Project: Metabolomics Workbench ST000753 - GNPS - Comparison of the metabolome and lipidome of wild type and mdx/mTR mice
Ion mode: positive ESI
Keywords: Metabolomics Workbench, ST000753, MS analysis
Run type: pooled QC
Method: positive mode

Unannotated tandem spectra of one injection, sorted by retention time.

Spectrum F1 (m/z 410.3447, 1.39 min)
m/z	rel. int. (%)
89.0578	8.0
132.1363	12.0
133.0855	12.4
151.0935	2.5
177.1100	5.1
209.0370	3.5
213.1665	1.8
239.1455	53.4
267.1516	4.6
327.1685	2.9
339.2163	2.2
357.2741	3.8
369.2472	5.4
375.2955	3.9
393.1042	3.6
393.3222	81.2
410.3439	100.0

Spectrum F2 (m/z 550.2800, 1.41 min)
m/z	rel. int. (%)
59.0611	3.8
119.0861	22.4
164.0077	5.6
235.1441	4.6
237.1624	10.9
272.2519	4.7
387.2942	12.0
393.1038	4.9
399.1944	4.3
409.2701	7.2
427.3006	5.9
449.1490	14.1
489.2383	5.5
491.2950	7.9
507.2457	59.1
507.2708	8.3
509.1594	6.2
509.1901	7.2
533.2043	9.9
533.2575	100.0
533.3136	5.2
548.6516	10.0

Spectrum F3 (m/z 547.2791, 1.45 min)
m/z	rel. int. (%)
59.0636	9.9
105.0673	1.2
119.0856	4.7
133.0860	1.6
184.0723	40.0
185.0767	11.9
247.2163	1.2
266.1781	1.5
291.2382	1.5
292.2374	2.8
383.1355	2.5
404.2451	4.1
425.0669	2.1
425.1438	1.1
425.1573	1.6
427.1400	1.8
487.2903	1.7
529.3508	6.6
530.2529	3.1
530.2772	2.1
530.3789	17.8
547.2772	100.0

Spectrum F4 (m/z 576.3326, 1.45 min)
m/z	rel. int. (%)
88.1127	13.3
149.0249	4.5
164.0073	6.4
205.0877	6.0
279.1579	13.4
280.1664	7.6
281.1628	7.7
387.2987	5.8
435.2553	10.6
455.1656	5.6
455.1920	10.4
459.2406	9.0
479.3994	13.2
496.4131	12.9
496.4334	12.4
516.2231	7.7
517.2913	9.7
518.2957	5.8
518.3259	15.7
533.2273	12.1
559.2946	6.2
576.3355	100.0

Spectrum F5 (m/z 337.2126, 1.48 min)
m/z	rel. int. (%)
59.0627	100.0
279.0924	2.3
319.2395	2.9
337.2150	67.6

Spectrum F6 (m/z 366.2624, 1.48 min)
m/z	rel. int. (%)
88.1128	100.0
195.1230	8.4
349.2960	14.6
366.2635	32.0

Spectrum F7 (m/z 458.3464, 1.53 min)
m/z	rel. int. (%)
88.1140	3.3
89.0604	2.5
121.0664	5.9
133.0853	4.9
135.0821	3.1
165.0918	5.5
175.0511	2.1
177.1101	2.5
247.2042	5.3
291.2423	2.0
297.2974	3.1
315.1826	40.6
355.2665	2.2
377.2737	4.0
391.3246	2.9
400.3478	23.3
409.3206	3.0
423.3034	3.6
423.3385	2.6
441.2817	3.3
441.3226	70.7
458.3443	100.0

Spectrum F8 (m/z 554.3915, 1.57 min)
m/z	rel. int. (%)
184.0718	11.3
478.3293	5.9
496.3400	100.0
554.3942	17.3

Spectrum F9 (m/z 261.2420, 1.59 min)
m/z	rel. int. (%)
57.0742	13.4
71.9541	9.0
98.9783	60.5
107.0711	7.3
140.0009	41.8
141.0028	30.6
158.9984	26.7
159.0144	40.1
160.0019	26.8
160.0323	8.9
201.0645	35.1
220.0567	15.7
261.2391	100.0

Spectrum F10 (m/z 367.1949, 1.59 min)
m/z	rel. int. (%)
88.0787	1.5
88.1125	23.9
89.1162	9.7
119.0120	1.1
143.0195	0.5
149.0261	1.0
152.0180	0.5
159.0429	0.5
191.0330	0.6
192.0456	0.6
219.0685	2.3
231.0631	0.6
259.1053	0.5
279.1666	2.1
280.1024	0.5
284.1278	0.5
311.1345	0.6
335.2512	1.7
349.2916	0.8
349.3206	0.8
350.3033	1.8
367.1937	100.0

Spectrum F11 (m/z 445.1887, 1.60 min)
m/z	rel. int. (%)
59.0633	3.6
85.0308	2.5
193.0487	1.6
205.0447	3.4
213.1531	2.2
215.1411	3.0
223.0506	9.7
227.0894	1.0
241.1884	1.0
257.0311	1.5
271.2065	5.5
279.1134	6.8
281.1593	1.7
297.1228	1.2
321.2168	1.2
333.0585	4.3
333.0846	1.2
335.1781	7.5
389.1265	27.0
427.3461	1.0
428.1255	1.0
445.1898	100.0

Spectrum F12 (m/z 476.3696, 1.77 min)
m/z	rel. int. (%)
85.0273	1.1
88.1129	0.5
121.1038	0.6
133.0874	0.7
185.0810	0.6
203.0906	0.7
279.1566	0.6
313.2745	5.3
319.1895	0.6
353.2636	1.2
415.2255	3.2
415.2435	0.6
433.2330	11.9
441.1256	0.6
441.3148	2.4
441.3352	1.4
444.2056	0.8
459.2597	0.7
459.2698	0.7
459.3016	2.2
459.3463	2.7
476.3729	100.0

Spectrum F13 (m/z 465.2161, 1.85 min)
m/z	rel. int. (%)
119.0846	6.5
149.0508	2.5
165.0433	4.8
167.0623	2.8
186.9955	2.3
193.1032	2.4
197.0719	11.9
205.0968	2.9
207.1192	4.0
220.1246	30.9
223.1451	7.2
225.0669	2.8
235.1479	100.0
236.1587	5.6
237.1650	28.3
259.0082	6.3
281.1085	4.8
299.1147	5.4
313.1349	9.1
320.1839	2.6
331.1464	52.2
433.3321	4.2

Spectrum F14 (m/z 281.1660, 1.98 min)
m/z	rel. int. (%)
121.0316	4.9
122.0319	6.0
123.0336	3.8
149.0223	61.9
150.0258	87.6
151.0281	100.0
205.0854	3.6
206.0886	10.7
207.0912	19.8
248.9866	8.7
265.0182	6.7
281.1687	27.5

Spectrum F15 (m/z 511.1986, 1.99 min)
m/z	rel. int. (%)
86.0970	4.1
104.1073	21.8
105.1108	6.3
124.9997	6.3
166.0620	2.0
184.0726	100.0
185.0760	30.9
258.1101	2.6
327.2895	2.4
328.2913	7.0
434.2752	2.8
455.1354	2.1
492.3462	3.4
493.3469	55.1
511.1985	3.7

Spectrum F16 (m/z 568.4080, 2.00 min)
m/z	rel. int. (%)
184.0723	10.2
492.3415	7.2
510.3550	100.0
568.4090	15.5

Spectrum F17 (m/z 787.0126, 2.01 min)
m/z	rel. int. (%)
473.2650	18.4
510.3464	2.1
511.3587	2.4
532.3369	100.0
533.3282	3.3
787.0110	25.6

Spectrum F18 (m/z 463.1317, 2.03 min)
m/z	rel. int. (%)
59.0586	4.1
73.0503	2.5
147.0687	3.6
149.0455	11.2
167.0551	3.8
207.0327	31.6
223.0631	60.2
248.9897	2.0
265.0203	8.5
266.9981	17.0
281.0527	100.0
297.0821	45.6
341.0173	9.8
343.1942	3.2
355.0722	33.6
371.1000	40.7
428.3148	3.5
429.0951	4.4
445.1230	11.2
463.1312	15.3

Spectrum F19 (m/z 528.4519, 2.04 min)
m/z	rel. int. (%)
89.0610	17.1
90.0610	4.3
133.0852	28.9
134.0887	11.5
135.0905	7.7
177.1136	14.4
178.1124	6.2
179.1171	7.6
241.1568	3.6
285.1746	4.2
327.1997	45.3
328.2086	77.6
329.2060	100.0
454.1318	6.4
455.1201	5.8
511.1943	22.0
511.4084	40.5
526.7485	3.8

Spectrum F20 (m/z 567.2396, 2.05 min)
m/z	rel. int. (%)
59.0626	10.2
184.0667	0.7
485.1833	1.1
507.1770	0.6
510.3609	2.1
526.2328	0.9
567.2382	100.0

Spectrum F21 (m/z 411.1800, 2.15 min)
m/z	rel. int. (%)
59.0647	2.5
105.0730	3.6
107.0857	2.1
133.0640	35.4
133.0918	2.6
151.1494	2.5
182.1001	2.0
213.0945	4.4
243.0999	3.5
277.1082	2.5
296.1829	20.7
304.6947	12.3
310.1706	6.6
327.0788	4.6
351.2248	7.5
365.2901	3.8
369.1180	4.4
370.2053	1.9
393.1822	6.0
393.3642	3.0
394.3291	5.0
411.1817	100.0

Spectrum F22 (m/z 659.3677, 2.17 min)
m/z	rel. int. (%)
87.0569	11.3
128.1144	1.3
129.1020	57.7
129.1348	1.2
129.1427	2.0
170.1228	2.1
345.2138	1.3
355.2894	1.8
618.1845	1.2
659.3740	100.0

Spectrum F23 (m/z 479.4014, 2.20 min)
m/z	rel. int. (%)
59.0621	10.9
88.1121	2.6
88.1177	0.5
89.1187	0.5
102.1256	3.6
102.1338	0.6
123.0742	0.6
125.0866	0.6
177.1303	1.5
299.1927	11.5
349.2047	1.1
377.1887	1.6
377.2845	1.6
378.1852	2.1
378.2045	7.3
419.1954	0.6
419.2431	2.9
435.1824	2.3
438.2056	1.2
461.3586	1.8
461.3714	0.6
479.4026	100.0

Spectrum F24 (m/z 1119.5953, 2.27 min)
m/z	rel. int. (%)
589.3273	100.0
863.4832	2.1
1059.4780	4.0
1059.5698	2.3

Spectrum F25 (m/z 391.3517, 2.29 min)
m/z	rel. int. (%)
59.0628	6.4
71.0851	2.6
113.1328	2.5
149.0229	100.0
167.0327	15.6
237.1632	2.4
261.1463	2.6
279.1617	11.2
331.1445	2.2
391.3508	20.8

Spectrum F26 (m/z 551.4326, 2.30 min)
m/z	rel. int. (%)
59.0647	2.1
119.0862	11.1
120.0890	5.4
133.0628	4.1
184.0745	10.8
185.0764	2.5
237.1696	5.3
238.1613	4.2
295.1950	100.0
310.1353	4.6
369.1832	2.4
414.1849	2.5
491.2369	6.2
493.3210	2.1
534.2940	70.1
551.4334	95.2

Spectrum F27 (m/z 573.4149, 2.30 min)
m/z	rel. int. (%)
59.0638	0.9
256.9586	1.7
261.0318	0.7
261.0490	2.3
453.1852	12.0
471.1872	0.6
471.2056	0.8
512.2073	0.7
513.1170	3.6
513.1924	3.7
513.2172	0.7
513.2452	0.9
513.2552	0.9
555.4290	0.9
571.5853	1.4
573.4144	100.0

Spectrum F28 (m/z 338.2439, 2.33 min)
m/z	rel. int. (%)
59.0634	100.0
60.0641	19.1
60.0843	26.3
84.0827	4.2
88.1131	2.4
97.0640	4.2
195.0744	4.3
219.1072	2.3
246.1795	3.2
264.2437	4.2
279.1658	8.8
280.0837	2.6
280.1924	2.6
297.1955	2.9
297.2101	11.8
303.2011	2.7
320.2136	3.7
320.2703	4.6
321.2272	6.1
321.2467	3.7
321.2664	7.3

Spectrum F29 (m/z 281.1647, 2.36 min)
m/z	rel. int. (%)
121.0291	2.7
122.0322	5.1
123.0341	4.6
149.0227	62.8
150.0261	91.3
151.0275	100.0
205.0899	2.7
206.0911	8.8
207.0849	7.4
207.0950	13.8
245.2246	2.0
281.1661	34.8

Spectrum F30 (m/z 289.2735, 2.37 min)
m/z	rel. int. (%)
59.0589	29.7
59.0665	9.9
88.1173	72.6
89.0538	12.2
107.0726	100.0
271.1845	63.7
272.1907	85.0
272.2326	42.5

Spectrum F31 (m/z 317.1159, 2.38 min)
m/z	rel. int. (%)
59.0649	0.8
183.1713	1.5
196.9142	3.1
250.2159	0.9
256.9601	14.7
268.2419	6.3
282.2601	8.3
300.2602	10.4
317.1136	100.0

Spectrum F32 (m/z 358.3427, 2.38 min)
m/z	rel. int. (%)
59.0620	79.5
88.1115	2.8
102.1286	2.6
152.0598	2.1
167.0898	3.6
229.0430	3.6
247.0523	3.5
256.9651	31.4
263.2391	3.3
297.9917	2.6
323.2565	4.0
341.0926	100.0
341.1471	2.7
341.2659	4.8
341.2989	8.2
358.3434	87.1

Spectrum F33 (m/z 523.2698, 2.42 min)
m/z	rel. int. (%)
59.0631	12.9
184.0665	1.8
184.0787	0.9
185.0790	2.1
211.0956	1.6
220.1207	1.3
235.1482	3.6
327.2005	1.6
331.1640	5.2
377.3028	0.9
403.2126	20.5
463.1299	0.9
463.1663	0.9
463.2284	8.5
463.3000	0.9
479.2554	1.4
501.8083	3.0
506.3570	2.5
523.2678	100.0

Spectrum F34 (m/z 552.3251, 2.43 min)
m/z	rel. int. (%)
59.0618	0.8
59.0680	2.3
86.1005	1.1
88.1117	16.2
119.0882	3.4
121.0617	1.3
184.0710	16.8
185.0776	2.1
235.1507	1.2
264.2575	1.3
331.1508	6.9
337.2672	2.2
449.2840	1.7
476.2414	2.6
478.3276	14.2
478.3544	2.6
496.3396	37.0
496.3799	0.9
511.2088	4.5
535.3084	7.3
552.3281	100.0

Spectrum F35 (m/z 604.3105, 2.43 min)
m/z	rel. int. (%)
104.1080	1.5
146.9811	0.8
321.2092	7.5
322.2151	8.3
326.3120	1.3
399.2411	0.7
441.3126	1.9
463.3466	5.9
487.2812	13.0
542.2398	0.9
544.2970	1.0
546.3508	27.0
604.3135	100.0

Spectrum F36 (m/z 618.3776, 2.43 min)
m/z	rel. int. (%)
88.1127	13.2
119.0866	0.8
184.0682	1.3
336.1935	6.9
359.1577	1.8
385.2924	1.8
455.3378	4.4
455.3701	1.5
459.2047	1.0
477.3508	3.5
477.3832	2.0
520.2557	0.5
559.1540	0.5
577.4429	2.5
601.3170	1.1
618.3809	100.0

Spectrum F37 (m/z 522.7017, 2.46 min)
m/z	rel. int. (%)
86.0975	6.1
88.1146	35.2
104.1094	14.2
136.9310	5.8
184.0733	100.0
258.1117	7.9
323.2266	5.9
341.3161	9.1
459.2061	14.1
459.2218	58.7
460.2127	17.6
460.2536	10.6
478.2482	14.4
491.7896	24.7
492.2898	10.9
492.2995	14.6
500.8015	34.1
504.3318	16.6
505.2890	11.1
506.3462	11.1
506.3699	22.2
507.3756	22.2

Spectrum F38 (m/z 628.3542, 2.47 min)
m/z	rel. int. (%)
89.0610	4.9
104.1094	3.3
133.0844	7.7
161.1198	2.3
177.1133	4.4
302.1475	2.1
327.2047	5.1
415.2557	13.9
465.2322	27.4
487.2747	34.2
526.3339	2.2
543.2703	2.2
546.3548	100.0
568.3270	7.4
568.3447	8.1
611.4397	5.3
611.4752	23.2
626.4585	2.4
628.3549	85.0

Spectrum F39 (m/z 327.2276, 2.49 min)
m/z	rel. int. (%)
55.0601	0.9
62.0630	2.6
63.0653	0.6
69.0743	0.5
98.9841	2.2
152.0593	1.2
153.0713	0.9
174.9930	2.3
215.0318	0.9
228.0916	0.6
229.0981	0.7
233.0332	2.1
251.0017	0.7
286.1591	0.9
286.1768	0.6
295.2311	0.8
309.2669	0.9
309.2841	1.5
309.2979	0.7
310.2809	2.2
327.2253	100.0

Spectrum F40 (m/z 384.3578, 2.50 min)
m/z	rel. int. (%)
59.0626	100.0
88.1152	6.6
107.0859	4.5
133.1007	5.0
301.1344	16.9
302.1427	43.7
321.2997	5.8
324.1928	5.8
325.2076	5.8
326.2176	3.9
331.2943	7.7
331.3066	3.9
335.2267	7.9
343.1248	6.0
343.1827	9.0
348.9850	6.1
349.2804	6.1
349.3164	62.1
366.3434	16.5
367.2713	33.1
367.3133	32.5
367.3355	10.1

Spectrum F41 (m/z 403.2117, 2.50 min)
m/z	rel. int. (%)
301.1455	2.7
318.2797	2.2
321.2085	72.5
339.2215	2.3
343.2170	1.7
343.2947	1.7
362.1887	5.7
362.2365	6.0
368.3193	8.2
385.2321	4.9
385.2995	1.9
386.3268	2.5
403.2100	100.0

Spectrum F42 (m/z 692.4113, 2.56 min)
m/z	rel. int. (%)
119.0853	6.2
133.0643	2.5
184.0713	3.7
295.1136	2.4
413.2628	2.0
414.2678	2.8
541.3159	2.1
545.2512	5.6
563.2626	11.6
577.5137	2.1
601.3146	2.2
610.3286	2.6
619.3266	3.7
632.1738	1.8
659.2902	6.3
660.2972	2.8
675.3911	83.0
692.4203	100.0

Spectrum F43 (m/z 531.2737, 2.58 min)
m/z	rel. int. (%)
119.0856	53.0
133.0644	10.3
135.0798	1.2
235.1478	3.3
237.1624	1.3
243.1014	2.2
261.1141	1.1
263.1259	10.1
279.1242	1.1
307.1176	5.2
397.2003	12.7
411.1815	8.9
531.2736	100.0

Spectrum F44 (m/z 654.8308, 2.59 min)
m/z	rel. int. (%)
337.0231	4.3
393.0868	4.3
469.1170	3.2
525.1804	14.4
581.2428	51.6
582.2467	9.2
637.3056	100.0
638.3100	29.5

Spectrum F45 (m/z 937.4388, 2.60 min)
m/z	rel. int. (%)
301.1409	39.7
659.2870	99.5
937.4398	100.0

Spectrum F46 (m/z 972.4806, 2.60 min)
m/z	rel. int. (%)
581.2433	12.2
637.3057	100.0
638.3096	5.7
654.3315	35.2
972.4810	30.2

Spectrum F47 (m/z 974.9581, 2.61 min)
m/z	rel. int. (%)
581.2435	11.2
637.3046	100.0
638.3058	9.6
639.3101	5.5
640.3090	2.2
654.3276	22.4
659.2836	69.4
660.2936	3.1
966.4609	4.0
974.9595	79.9

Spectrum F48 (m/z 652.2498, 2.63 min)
m/z	rel. int. (%)
184.0740	3.8
185.0763	2.1
579.2095	6.3
579.2296	3.6
635.2886	100.0
637.2928	2.6
637.3071	2.6

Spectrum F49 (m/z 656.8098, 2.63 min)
m/z	rel. int. (%)
337.0211	2.9
525.1790	7.4
526.1884	3.3
527.1898	7.4
581.2420	31.7
582.2431	8.7
583.2480	37.5
637.3052	98.0
638.3127	3.2
639.3118	100.0
640.3173	5.0
648.2941	3.8
654.3300	13.8
656.8069	36.9

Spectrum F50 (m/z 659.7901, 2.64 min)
m/z	rel. int. (%)
657.1812	9.2
659.7844	100.0

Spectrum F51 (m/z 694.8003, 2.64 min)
m/z	rel. int. (%)
59.0622	9.2
407.2527	3.0
503.3711	5.0
525.1819	2.2
579.5359	100.0
581.2285	10.5
581.2541	6.6
637.3085	43.9
656.2640	11.0
656.2977	4.1
686.2887	15.6
693.1292	2.7
694.8052	35.3

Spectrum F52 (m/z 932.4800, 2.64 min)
m/z	rel. int. (%)
581.2365	10.0
637.3067	100.0
654.3320	49.0
932.4919	11.0

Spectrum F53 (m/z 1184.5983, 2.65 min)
m/z	rel. int. (%)
119.0862	2.3
397.2001	4.5
411.1813	2.5
531.2743	100.0
548.2991	12.8
637.3008	9.6
654.3241	4.0
1184.6012	55.4

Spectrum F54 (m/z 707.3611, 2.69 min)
m/z	rel. int. (%)
69.0427	0.5
71.0618	17.2
177.1399	0.6
184.0685	2.0
377.1334	1.5
506.3459	0.6
553.2455	0.7
637.2996	3.0
645.1305	0.7
647.1024	1.6
647.1755	0.7
647.3022	0.7
647.3299	0.7
647.3802	2.5
656.7731	1.3
656.7996	1.3
659.3323	0.7
686.7697	1.0
707.3594	100.0

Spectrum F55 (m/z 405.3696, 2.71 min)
m/z	rel. int. (%)
59.0630	22.0
145.1026	0.5
173.1306	0.6
278.2258	1.0
295.1922	0.7
301.1270	0.5
320.2543	0.5
323.2203	2.8
333.2777	0.5
345.0687	0.6
347.2204	1.7
364.0871	0.8
364.1781	1.1
369.2250	1.6
370.3017	0.6
387.2937	0.7
387.3231	2.3
388.2034	1.5
388.3096	0.8
388.3337	0.7
405.3687	100.0

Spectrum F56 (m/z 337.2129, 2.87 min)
m/z	rel. int. (%)
59.0628	100.0
279.0974	3.2
279.1146	2.9
337.2135	52.2

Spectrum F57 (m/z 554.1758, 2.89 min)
m/z	rel. int. (%)
207.0315	8.3
223.0632	26.3
266.9985	17.5
281.0510	21.7
297.0823	6.1
341.0189	3.4
355.0704	68.7
371.1016	100.0
429.0898	2.1
445.1183	2.8
519.1423	6.4
537.1489	11.2
554.1758	26.7

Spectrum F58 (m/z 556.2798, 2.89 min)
m/z	rel. int. (%)
159.0797	13.8
207.0312	5.4
223.0637	17.0
224.0645	6.3
225.0612	11.7
266.9999	9.3
268.0005	4.6
268.9975	10.9
281.0516	10.1
282.0522	5.3
283.0499	12.6
355.0696	22.2
356.0698	14.6
357.0663	60.5
371.1011	36.1
372.1025	23.2
373.0997	100.0
483.1937	7.7
521.1334	6.5
539.1501	14.7
539.2531	95.2
556.2761	13.6

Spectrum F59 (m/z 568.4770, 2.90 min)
m/z	rel. int. (%)
57.0773	1.1
71.0858	1.1
85.1064	1.6
88.1115	1.1
184.0718	9.2
213.2212	3.9
257.2420	1.5
301.2781	8.7
327.2059	1.9
357.0591	1.1
359.3182	1.9
379.2848	1.2
427.3277	1.6
438.3187	1.8
438.3300	1.4
449.2386	2.1
508.2594	2.3
510.2789	2.4
533.3576	1.4
551.4160	4.9
551.4573	21.9
568.4757	100.0

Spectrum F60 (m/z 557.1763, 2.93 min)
m/z	rel. int. (%)
159.0783	7.9
223.0634	11.1
224.0638	10.1
225.0614	14.5
226.0610	8.3
267.9968	8.9
268.9963	12.3
269.9979	9.6
282.0515	9.4
283.0465	10.8
284.0498	11.3
356.0707	26.9
357.0685	34.1
358.0693	47.6
371.0979	13.3
372.1023	50.8
373.0979	57.9
374.0999	95.1
522.1379	8.6
540.1514	25.0
540.2591	100.0
557.1740	72.8
